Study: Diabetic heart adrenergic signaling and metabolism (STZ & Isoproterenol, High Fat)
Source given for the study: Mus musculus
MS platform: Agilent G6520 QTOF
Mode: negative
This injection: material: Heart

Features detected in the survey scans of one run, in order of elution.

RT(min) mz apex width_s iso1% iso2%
1.99 829.383 6.6e2 8 - -
1.99 763.359 6.5e2 8 - -
1.99 113.023 6.5e2 12 - -
1.99 480.192 6.0e2 5 - -
1.99 241.214 6.0e2 8 - -
1.99 564.552 5.6e2 12 - -
2.01 334.312 9.5e2 11 - -
2.01 214.145 8.8e2 10 - -
2.01 449.220 8.5e2 8 - -
2.01 415.204 8.1e2 9 - -
2.01 679.353 7.9e2 9 - -
2.01 622.325 7.5e2 14 - -
2.01 745.358 6.8e2 11 - -
2.01 352.324 5.8e2 10 - -
2.02 365.242 6.4e2 6 - -
2.02 397.159 5.9e2 8 - -
2.04 421.212 9.6e2 18 - -
2.04 661.323 8.1e2 6 - -
2.04 90.986 7.7e2 21 - -
2.04 310.306 5.8e2 7 - -
2.06 676.664 1.2e3 13 - -
2.06 419.186 9.4e2 6 - -
2.06 561.256 9.0e2 6 - -
2.06 611.306 7.8e2 9 - -
2.06 365.347 7.4e2 11 - -
2.07 357.932 8.5e2 16 - -
2.07 705.994 6.1e2 13 - -
2.09 149.009 1.1e3 13 - -
2.09 473.383 1.0e3 10 - -
2.09 736.681 9.4e2 11 - -
2.09 240.061 7.3e2 5 - -
2.11 455.192 9.0e2 8 - -
2.11 527.247 8.8e2 10 - -
2.11 76.970 8.2e2 20 - -
2.11 573.248 7.7e2 7 - -
2.11 703.589 6.6e2 9 - -
2.11 677.311 6.2e2 10 - -
2.12 427.173 1.2e3 19 - -
2.12 471.198 1.1e3 10 - -
2.12 261.057 9.7e2 7 - -
2.12 249.037 9.5e2 9 - -
2.12 878.670 8.7e2 8 - -
2.12 168.965 7.7e2 10 - -
2.12 467.208 7.7e2 6 - -
2.12 711.339 6.1e2 6 - -
2.14 908.685 1.2e3 8 87 -
2.14 270.799 1.2e3 8 - -
2.14 381.259 9.8e2 13 - -
2.14 932.687 8.8e2 6 - -
2.14 961.718 8.2e2 6 - -
2.14 906.676 6.9e2 7 - -
2.14 299.044 6.9e2 7 - -
2.14 871.638 6.6e2 6 - -
2.16 1089.242 1.2e3 11 107 -
2.16 756.551 8.5e2 14 - -
2.16 369.239 7.5e2 5 - -
2.16 821.641 7.2e2 13 - -
2.16 728.624 6.4e2 7 - -
2.16 815.375 6.3e2 17 - -
2.17 716.620 1.2e3 16 - -
2.17 691.306 1.1e3 17 - -
2.17 656.580 7.9e2 12 - -
2.17 787.634 6.2e2 8 - -
2.19 659.549 1.2e3 13 - -
2.19 827.575 1.2e3 12 - -
2.19 765.349 1.0e3 31 - -
2.19 661.344 9.3e2 12 - -
2.19 745.929 8.3e2 10 - -
2.19 757.529 7.4e2 9 - -
2.19 717.592 6.5e2 12 - -
2.19 823.644 6.3e2 10 - -
2.19 659.357 5.7e2 10 - -
2.21 769.631 1.0e3 10 - -
2.21 369.141 1.0e3 13 - -
2.21 633.282 7.8e2 9 - -
2.21 771.646 6.4e2 9 - -
2.21 381.144 6.4e2 14 - -
2.21 960.966 6.2e2 6 - -
2.21 1113.986 6.1e2 25 - -
2.21 726.629 6.1e2 10 - -
2.22 696.626 1.2e3 11 - -
2.22 984.993 1.2e3 17 - -
2.22 739.609 1.1e3 10 - -
2.22 431.181 9.7e2 9 - -
2.22 712.941 8.5e2 8 - -
2.22 329.285 8.1e2 9 - -
2.22 489.218 7.2e2 7 - -
2.22 697.617 6.9e2 7 - -
2.22 691.566 6.4e2 11 - -
2.22 115.921 5.6e2 10 - -
2.24 769.643 9.3e2 12 - -
2.24 724.637 8.9e2 14 - -
2.24 992.959 7.5e2 13 - -
2.24 743.630 6.7e2 8 - -
2.24 1136.006 6.4e2 7 - -
2.24 128.035 6.4e2 25 - -
2.26 993.952 1.2e3 16 - -
2.26 702.621 8.9e2 9 - -
2.26 705.576 8.8e2 14 - -
2.26 505.219 8.5e2 9 - -
2.26 859.928 8.3e2 17 - -
2.26 473.209 7.9e2 8 - -
2.26 1135.997 7.3e2 17 - -
2.26 691.556 7.0e2 9 - -
2.26 767.570 6.7e2 11 - -
2.27 383.151 8.0e2 11 - -
2.27 118.935 8.0e2 12 - -
2.27 1021.985 6.1e2 21 - -
2.27 1051.947 5.9e2 8 - -
2.29 1023.975 1.1e3 14 - -
2.29 357.132 8.9e2 13 - -
2.29 631.989 8.0e2 13 - -
2.31 745.924 1.2e3 15 - -
2.31 710.947 1.2e3 16 - -
2.31 429.182 1.1e3 15 - -
2.31 765.934 8.2e2 12 - -
2.31 824.982 8.1e2 19 - -
2.31 1160.989 8.1e2 12 - -
2.31 863.941 6.7e2 19 - -
2.32 877.948 1.0e3 18 - -
2.32 471.194 9.6e2 9 - -
2.32 516.160 8.8e2 9 - -
2.32 960.984 8.4e2 9 - -
2.32 659.335 7.9e2 6 - -
2.32 417.173 6.5e2 7 - -
2.34 725.330 1.2e3 5 - -
2.34 603.278 1.2e3 14 - -
2.34 749.356 1.2e3 19 - -
2.34 683.306 1.0e3 4 - -
2.34 809.379 9.6e2 15 - -
2.34 605.264 9.5e2 7 - -
2.34 811.371 9.5e2 7 - -
2.34 821.383 8.2e2 4 - -
2.34 671.326 8.1e2 7 - -
2.34 541.257 8.0e2 6 - -
2.34 629.299 6.8e2 10 - -
2.34 539.256 6.7e2 9 - -
2.34 791.382 6.3e2 7 - -
2.35 839.392 1.2e3 5 - -
2.35 842.585 1.2e3 4 - -
2.35 259.921 1.1e3 4 - -
2.35 547.240 1.1e3 6 - -
2.35 645.294 1.1e3 8 - -
2.35 401.160 1.1e3 8 - -
2.35 475.200 1.1e3 7 - -
2.35 689.329 1.0e3 15 - -
2.35 675.312 1.0e3 15 - -
2.35 523.253 9.9e2 7 - -
2.35 137.892 9.5e2 12 - -
2.35 751.336 8.7e2 7 - -
2.35 795.356 8.3e2 4 - -
2.35 777.358 7.8e2 5 - -
2.35 835.392 7.0e2 4 - -
2.35 897.419 6.5e2 5 - -
2.37 198.952 1.1e3 8 - -
2.37 535.223 9.3e2 11 - -
2.37 113.060 6.3e2 11 - -
2.39 407.176 8.9e2 18 - -
2.40 162.840 8.7e2 54 - -
2.42 146.028 1.2e3 91 - -
2.42 727.994 1.1e3 21 - -
2.42 749.507 6.1e2 6 - -
2.44 160.842 8.6e2 44 - -
2.44 599.231 7.5e2 15 - -
2.44 487.283 6.5e2 13 - -
2.45 111.002 7.6e2 5 - -
2.47 199.804 7.9e2 23 - -
2.50 581.960 7.0e2 28 - -
2.50 730.953 6.0e2 25 - -
2.52 844.951 9.5e2 10 - -
2.52 744.954 8.2e2 10 - -
2.54 844.943 1.1e3 20 - -
2.54 894.941 6.9e2 10 - -
2.55 694.957 7.9e2 11 - -
2.57 380.977 8.7e2 17 - -
2.57 530.966 6.7e2 10 - -
2.59 580.964 7.8e2 12 - -
2.60 230.986 9.7e2 32 - -
2.60 480.968 8.8e2 12 - -
2.60 430.974 8.0e2 18 - -
2.62 272.884 6.4e2 15 - -
2.62 260.916 6.1e2 11 - -
2.64 325.028 7.3e2 6 - -
2.65 136.934 1.2e3 44 - -
2.65 255.089 8.2e2 13 - -
2.67 247.046 1.0e3 16 - -
2.67 411.109 9.7e2 20 - -
2.67 176.982 9.4e2 19 - -
2.67 111.000 8.1e2 32 - -
2.70 257.923 9.9e2 12 - -
2.70 241.214 5.7e2 9 - -
2.72 272.880 7.7e2 11 - -
2.74 325.032 7.6e2 7 - -
2.74 312.907 6.9e2 8 - -
2.75 209.068 5.6e2 12 - -
2.77 389.307 8.9e2 34 - -
2.77 122.968 7.7e2 28 - -
2.79 130.994 1.0e3 53 - -
2.79 330.973 8.1e2 8 - -
2.79 316.883 6.9e2 29 - -
2.80 198.955 1.0e3 31 - -
2.80 132.900 7.4e2 12 - -
2.80 291.089 5.7e2 6 - -
2.82 280.986 8.9e2 24 - -
2.82 249.037 7.3e2 10 - -
2.82 171.139 7.0e2 60 - -
2.84 227.200 8.5e2 33 - -
2.84 325.027 7.1e2 6 - -
2.84 311.168 7.0e2 12 - -
2.84 293.181 6.8e2 26 - -
2.85 637.212 7.0e2 26 - -
2.87 120.038 1.0e3 67 - -
2.87 465.125 1.0e3 13 - -
2.87 275.106 7.3e2 24 - -
2.89 599.234 7.1e2 10 - -
2.90 284.267 7.7e2 51 - -
2.90 193.057 7.4e2 15 - -
2.90 134.971 7.1e2 18 - -
2.94 430.975 8.2e2 20 - -
2.95 272.884 9.8e2 54 - -
2.95 198.953 9.4e2 12 - -
2.95 785.634 6.0e2 22 51 -
2.97 233.044 6.9e2 32 - -
2.97 393.236 6.1e2 7 - -
2.99 479.184 1.0e3 12 - -
2.99 325.028 8.1e2 7 - -
2.99 286.913 6.7e2 24 - -
3.00 177.039 7.2e2 8 - -
3.02 230.989 6.9e2 16 - -
3.03 321.211 1.1e3 7 - -
3.03 380.976 9.0e2 10 - -
3.03 435.207 6.5e2 15 - -
3.03 241.073 6.4e2 13 - -
3.05 337.206 8.1e2 9 - -
3.05 368.982 7.0e2 7 - -
3.05 210.930 6.7e2 41 - -
3.05 274.051 5.7e2 23 - -
3.07 381.233 7.6e2 11 - -
3.07 193.053 6.6e2 8 - -
3.08 635.210 1.0e3 35 - -
3.08 325.033 1.0e3 8 - -
3.08 180.993 8.2e2 37 - -
3.10 291.092 7.9e2 25 - -
3.10 227.202 6.3e2 13 - -
3.10 842.588 5.8e2 47 - -
3.13 312.909 1.1e3 163 - -
3.13 257.923 9.0e2 20 - -
3.15 353.203 1.1e3 11 - -
3.15 397.227 6.5e2 10 - -
3.15 196.904 6.4e2 31 - -
3.15 241.217 6.3e2 45 - -
3.17 330.979 1.2e3 12 - -
3.17 111.001 8.0e2 11 - -
3.20 265.029 6.1e2 20 - -
3.22 208.937 1.1e3 16 - -
3.22 256.236 7.3e2 46 - -
3.22 349.209 6.5e2 9 - -
3.22 134.048 6.2e2 26 - -
3.22 267.143 5.6e2 6 - -
3.23 266.155 7.5e2 9 - -
3.23 345.087 6.4e2 10 - -
3.25 280.982 9.2e2 5 - -
3.25 316.884 7.7e2 16 - -
3.25 336.897 6.0e2 48 - -
3.27 209.069 9.9e2 15 - -
3.27 286.913 6.2e2 24 - -
3.30 162.838 8.4e2 5 - -
3.30 177.900 6.0e2 8 - -
3.30 724.501 5.9e2 6 - -
3.30 174.061 5.8e2 6 - -
3.32 256.238 9.1e2 22 - -
3.32 274.054 5.9e2 20 - -
3.33 407.162 6.5e2 62 - -
3.35 233.045 7.3e2 12 - -
3.37 136.934 1.2e3 50 - -
3.37 637.211 6.9e2 17 - -
3.38 711.943 1.1e3 14 - -
3.38 332.271 6.5e2 58 - -
3.40 177.042 8.4e2 76 - -
3.40 316.880 6.1e2 28 - -
3.42 130.992 5.7e2 12 - -
3.43 635.206 8.7e2 13 - -
3.43 249.037 8.6e2 30 - -
3.43 465.143 7.6e2 14 - -
3.43 210.932 6.8e2 32 - -
3.45 230.986 9.6e2 31 - -
3.45 152.939 6.1e2 76 - -
3.45 693.972 5.6e2 43 - -
3.47 248.973 1.0e3 19 - -
3.47 193.057 7.4e2 32 - -
3.47 202.053 7.3e2 57 - -
3.47 599.236 6.4e2 30 - -
3.48 330.922 1.0e3 26 - -
3.48 330.975 8.7e2 27 - -
3.48 380.972 6.0e2 15 - -
3.50 199.172 6.8e2 9 - -
3.53 430.978 6.7e2 14 - -
3.55 367.245 9.5e2 54 - -
3.55 280.984 6.4e2 34 - -
3.57 197.808 1.2e3 178 - -
3.57 291.087 7.6e2 10 - -
3.60 291.094 1.1e3 15 - -
3.60 877.949 5.7e2 28 - -
3.62 325.030 1.0e3 21 - -
3.63 180.990 8.0e2 20 - -
3.65 249.038 8.9e2 9 - -
3.65 647.466 7.4e2 84 - -
3.66 711.941 1.1e3 109 - -
3.68 233.045 9.3e2 12 - -
3.68 193.057 6.5e2 11 - -
3.70 345.094 6.8e2 11 - -
3.75 263.006 7.1e2 53 - -
3.76 233.041 7.9e2 7 - -
3.76 291.089 7.1e2 6 - -
3.76 637.207 6.7e2 24 51 -
3.78 261.060 6.2e2 7 - -
3.80 196.907 6.0e2 13 - -
3.81 152.940 6.4e2 23 - -
3.81 391.022 5.9e2 20 - -
3.81 171.142 5.6e2 9 - -
3.85 249.038 7.8e2 13 - -
3.86 635.207 9.7e2 9 - -
3.86 130.994 8.4e2 29 - -
3.86 177.044 7.1e2 15 - -
3.88 389.309 8.4e2 67 - -
3.88 227.200 6.5e2 7 - -
3.90 272.884 8.4e2 23 - -
3.90 311.167 5.9e2 27 - -
3.91 198.958 8.6e2 8 - -
3.91 263.009 6.2e2 14 - -
3.91 996.014 6.0e2 16 - -
3.93 330.977 6.2e2 8 - -
3.95 260.922 6.6e2 19 - -
3.95 785.626 6.0e2 79 - -
3.98 313.041 1.1e3 60 - -
3.98 265.149 7.8e2 19 - -
3.98 380.973 6.4e2 16 - -
4.00 157.123 8.2e2 40 - -
4.01 336.898 6.7e2 12 - -
4.03 316.880 7.2e2 9 - -
4.03 380.906 6.5e2 25 - -
4.05 233.044 7.4e2 13 - -
4.05 280.986 6.3e2 23 - -
4.08 193.062 9.9e2 11 - -
4.10 330.976 7.0e2 9 - -
4.10 274.054 6.5e2 20 - -
4.10 700.507 5.7e2 7 - -
4.13 196.906 6.3e2 5 - -
4.15 465.135 8.5e2 7 - -
4.15 249.040 8.5e2 9 - -
4.15 724.498 6.5e2 103 - -
4.16 330.920 1.1e3 52 - -
4.16 272.884 9.3e2 23 - -
4.16 316.883 8.7e2 7 - -
4.16 210.933 6.3e2 15 - -
4.18 180.991 5.8e2 28 - -
4.20 116.072 7.0e2 13 - -
4.20 844.947 5.7e2 39 - -
4.21 177.041 9.1e2 23 - -
4.21 235.001 5.9e2 46 - -
4.23 136.932 8.8e2 12 - -
4.23 239.127 6.9e2 7 - -
4.26 367.245 1.1e3 30 - -
4.26 868.605 6.7e2 47 - -
4.26 286.912 6.3e2 30 - -
4.26 613.902 5.7e2 19 - -
4.28 845.609 9.0e2 290 - -
4.29 325.029 1.2e3 100 - -
4.29 233.042 7.4e2 21 - -
4.29 265.035 7.0e2 26 - -
4.31 259.922 7.8e2 51 - -
4.31 313.222 7.1e2 9 - -
4.31 407.160 6.3e2 14 - -
4.33 242.219 6.5e2 8 - -
4.34 389.309 7.7e2 52 - -
4.34 280.988 6.7e2 11 - -
4.36 442.137 1.2e3 73 - -
4.36 316.881 8.4e2 10 - -
4.39 325.034 1.1e3 7 - -
4.39 599.241 6.8e2 12 - -
4.43 291.091 8.2e2 20 - -
4.43 265.030 6.8e2 17 - -
4.43 171.140 6.5e2 9 - -
4.44 315.254 8.9e2 14 - -
4.48 136.934 1.0e3 22 - -
4.49 691.977 8.1e2 134 - -
4.49 202.057 6.1e2 28 - -
4.51 230.987 7.4e2 49 - -
4.51 332.271 6.9e2 128 - -
4.53 249.038 9.2e2 33 - -
4.53 699.502 8.9e2 15 70 -
4.53 269.226 8.1e2 8 - -
4.53 132.903 5.9e2 15 - -
4.54 465.135 9.3e2 19 - -
4.54 868.603 6.3e2 56 - -
4.56 265.148 9.3e2 33 - -
4.56 674.484 8.7e2 99 - -
4.56 241.214 6.3e2 9 - -
4.56 134.974 5.7e2 6 - -
4.58 162.840 9.5e2 38 - -
